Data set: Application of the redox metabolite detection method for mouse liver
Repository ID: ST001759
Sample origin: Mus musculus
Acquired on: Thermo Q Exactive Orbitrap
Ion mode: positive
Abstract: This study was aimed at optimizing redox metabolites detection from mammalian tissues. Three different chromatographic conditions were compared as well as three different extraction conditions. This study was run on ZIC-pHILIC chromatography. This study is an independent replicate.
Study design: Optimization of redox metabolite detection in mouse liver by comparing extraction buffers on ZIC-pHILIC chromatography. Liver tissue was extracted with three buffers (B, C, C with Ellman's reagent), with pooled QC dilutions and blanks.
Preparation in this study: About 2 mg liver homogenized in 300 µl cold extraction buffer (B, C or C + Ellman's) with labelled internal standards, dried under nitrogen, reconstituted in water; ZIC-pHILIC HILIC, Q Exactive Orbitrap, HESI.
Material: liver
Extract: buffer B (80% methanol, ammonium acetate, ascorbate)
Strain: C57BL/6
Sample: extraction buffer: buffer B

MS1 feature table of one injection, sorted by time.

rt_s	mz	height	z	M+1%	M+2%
297	91.054	3.1e4	-	-	-
297	118.069	2.8e4	-	-	-
299	229.154	8.5e4	-	-	-
299	223.069	6.0e4	-	-	-
299	173.067	5.8e4	-	-	-
299	344.088	5.4e4	-	-	-
299	305.014	4.7e4	-	-	-
299	158.111	3.3e4	-	-	-
299	261.121	3.1e4	-	-	-
299	252.159	3.0e4	-	-	-
299	285.200	2.6e4	-	-	-
300	139.098	4.3e4	-	-	-
300	354.124	3.3e4	-	-	-
300	294.264	2.8e4	-	-	-
302	155.107	5.5e4	-	-	-
302	186.149	3.9e4	-	-	-
302	74.098	3.5e4	-	-	-
302	111.092	2.9e4	-	-	-
302	279.180	2.8e4	-	-	-
302	247.227	2.8e4	-	-	-
303	193.159	2.9e4	-	-	-
303	186.160	2.0e4	-	-	-
306	239.128	2.2e4	-	-	-
308	322.106	1.3e5	-	-	-
308	254.125	4.3e4	-	-	-
308	140.118	3.5e4	-	-	-
308	253.117	3.4e4	-	-	-
308	113.071	3.1e4	-	-	-
308	186.953	2.9e4	-	-	-
308	361.222	2.3e4	-	-	-
309	236.022	5.3e4	-	-	-
309	222.950	3.2e4	-	-	-
309	205.119	3.1e4	-	-	-
309	550.217	3.0e4	-	-	-
309	194.175	3.0e4	-	-	-
309	127.075	2.8e4	-	-	-
311	296.043	5.8e4	-	-	-
311	130.123	5.0e4	-	-	-
311	174.992	4.4e4	-	-	-
311	137.053	4.2e4	-	-	-
311	172.141	3.7e4	-	-	-
311	234.918	3.3e4	-	-	-
311	156.113	2.8e4	-	-	-
311	174.112	2.3e4	-	-	-
312	416.373	1.0e5	-	-	-
312	404.236	3.9e4	-	-	-
312	169.097	3.8e4	-	-	-
312	191.129	3.6e4	-	-	-
312	183.101	3.5e4	-	-	-
312	230.916	3.4e4	-	-	-
312	211.180	3.2e4	-	-	-
312	240.109	3.0e4	-	-	-
312	601.522	2.8e4	-	-	-
312	322.259	2.7e4	-	-	-
312	141.139	2.4e4	-	-	-
314	148.060	6.0e4	-	-	-
314	245.998	4.7e4	-	-	-
314	169.122	4.2e4	-	-	-
314	278.269	3.7e4	-	-	-
314	168.138	3.4e4	-	-	-
314	378.357	3.2e4	-	-	-
314	216.979	2.8e4	-	-	-
314	122.060	2.4e4	-	-	-
314	464.144	2.3e4	-	-	-
315	173.165	7.1e4	-	-	-
315	355.116	3.4e4	-	-	-
315	119.035	3.3e4	-	-	-
315	357.283	3.0e4	-	-	-
315	196.061	2.7e4	-	-	-
315	759.221	2.6e4	-	-	-
317	295.066	2.1e5	-	-	-
317	137.042	1.2e5	-	-	-
317	137.040	1.1e5	-	-	-
317	121.028	7.3e4	-	-	-
317	303.071	3.4e4	-	-	-
317	154.990	3.0e4	-	-	-
317	235.154	2.3e4	-	-	-
318	181.010	4.5e4	-	-	-
318	417.377	3.0e4	-	-	-
318	139.087	2.6e4	-	-	-
318	439.382	2.2e4	-	-	-
320	200.054	5.4e4	-	-	-
320	200.128	3.8e4	-	-	-
320	332.005	3.6e4	-	-	-
320	280.105	2.9e4	-	-	-
320	126.091	2.6e4	-	-	-
321	123.117	3.2e4	-	-	-
321	112.051	2.8e4	-	-	-
321	225.196	2.5e4	-	-	-
323	228.098	1.1e5	-	-	-
323	244.111	4.2e4	-	-	-
323	159.157	3.1e4	-	-	-
324	173.092	1.6e5	-	-	-
324	688.155	6.3e4	-	-	-
324	268.140	4.7e4	-	-	-
324	305.303	3.9e4	-	-	-
324	178.086	3.9e4	-	-	-
324	489.361	3.7e4	-	-	-
324	510.311	3.3e4	-	-	-
324	73.076	3.3e4	-	-	-
324	330.079	3.1e4	-	-	-
324	319.284	3.1e4	-	-	-
324	444.308	2.9e4	-	-	-
324	247.092	2.7e4	-	-	-
324	270.315	2.5e4	-	-	-
324	527.435	2.2e4	-	-	-
326	211.169	3.3e4	-	-	-
326	122.060	2.9e4	-	-	-
326	308.097	2.7e4	-	-	-
327	209.092	4.4e4	-	-	-
327	235.913	3.4e4	-	-	-
327	287.221	3.1e4	-	-	-
327	153.102	2.5e4	-	-	-
327	537.355	2.2e4	-	-	-
329	143.154	8.2e4	-	-	-
329	129.066	4.9e4	-	-	-
329	230.916	3.4e4	-	-	-
329	150.103	3.0e4	-	-	-
329	185.117	2.9e4	-	-	-
329	251.070	2.3e4	-	-	-
330	787.604	1.8e5	-	-	-
330	200.165	4.4e4	-	-	-
330	256.097	3.1e4	-	-	-
330	81.045	2.7e4	-	-	-
330	168.113	2.4e4	-	-	-
330	186.953	2.4e4	-	-	-
332	74.098	7.6e4	-	-	-
332	111.055	6.3e4	-	-	-
332	144.096	5.8e4	-	-	-
332	521.381	4.9e4	-	-	-
332	155.118	3.8e4	-	-	-
332	138.091	2.8e4	-	-	-
332	152.118	2.4e4	-	-	-
333	216.058	6.5e4	-	-	-
333	217.068	5.2e4	-	-	-
333	177.113	3.3e4	-	-	-
333	145.099	3.0e4	-	-	-
335	149.082	3.8e4	-	-	-
335	140.118	3.3e4	-	-	-
335	143.040	3.3e4	-	-	-
335	242.284	3.0e4	-	-	-
335	338.342	3.0e4	-	-	-
335	226.097	2.9e4	-	-	-
335	138.116	2.9e4	-	-	-
335	180.159	2.7e4	-	-	-
336	176.066	1.4e5	-	-	-
336	144.097	6.4e4	-	-	-
336	263.168	6.0e4	-	-	-
336	144.108	5.5e4	-	-	-
336	259.103	3.4e4	-	-	-
336	337.143	2.7e4	-	-	-
338	780.552	1.2e5	-	-	-
338	355.284	4.9e4	-	-	-
338	74.099	3.8e4	-	-	-
338	123.117	3.8e4	-	-	-
338	170.165	3.7e4	-	-	-
338	851.787	3.3e4	-	-	-
338	183.102	3.2e4	-	-	-
338	233.915	3.2e4	-	-	-
338	476.322	3.0e4	-	-	-
339	157.061	3.7e4	-	-	-
339	159.138	3.0e4	-	-	-
341	156.077	9.5e4	-	-	-
341	611.184	4.3e4	-	-	-
341	222.043	3.2e4	-	-	-
341	452.394	3.0e4	-	-	-
341	159.157	2.9e4	-	-	-
341	215.103	2.8e4	-	-	-
342	241.079	1.6e5	-	-	-
342	202.071	5.9e4	-	-	-
342	580.322	3.4e4	-	-	-
342	123.080	3.3e4	-	-	-
344	204.111	1.9e5	-	-	-
344	410.105	1.3e5	-	-	-
344	116.071	8.4e4	-	-	-
344	184.060	7.9e4	-	-	-
344	264.155	6.6e4	-	-	-
344	493.350	4.6e4	-	-	-
344	177.055	3.4e4	-	-	-
344	198.113	2.9e4	-	-	-
344	193.159	2.3e4	-	-	-
345	362.218	1.3e5	-	-	-
345	179.064	4.1e4	-	-	-
345	152.071	3.8e4	-	-	-
345	280.162	3.2e4	-	-	-
345	180.077	3.1e4	-	-	-
348	76.076	6.7e4	-	-	-
348	152.082	4.4e4	-	-	-
348	207.057	4.1e4	-	-	-
348	109.101	3.8e4	-	-	-
348	99.055	3.1e4	-	-	-
348	395.043	2.6e4	-	-	-
350	137.041	1.8e5	-	-	-
350	204.047	7.3e4	-	-	-
350	204.103	5.0e4	-	-	-
350	110.071	4.9e4	-	-	-
350	684.202	4.7e4	-	-	-
350	432.087	4.3e4	-	-	-
350	174.076	3.9e4	-	-	-
350	206.067	3.9e4	-	-	-
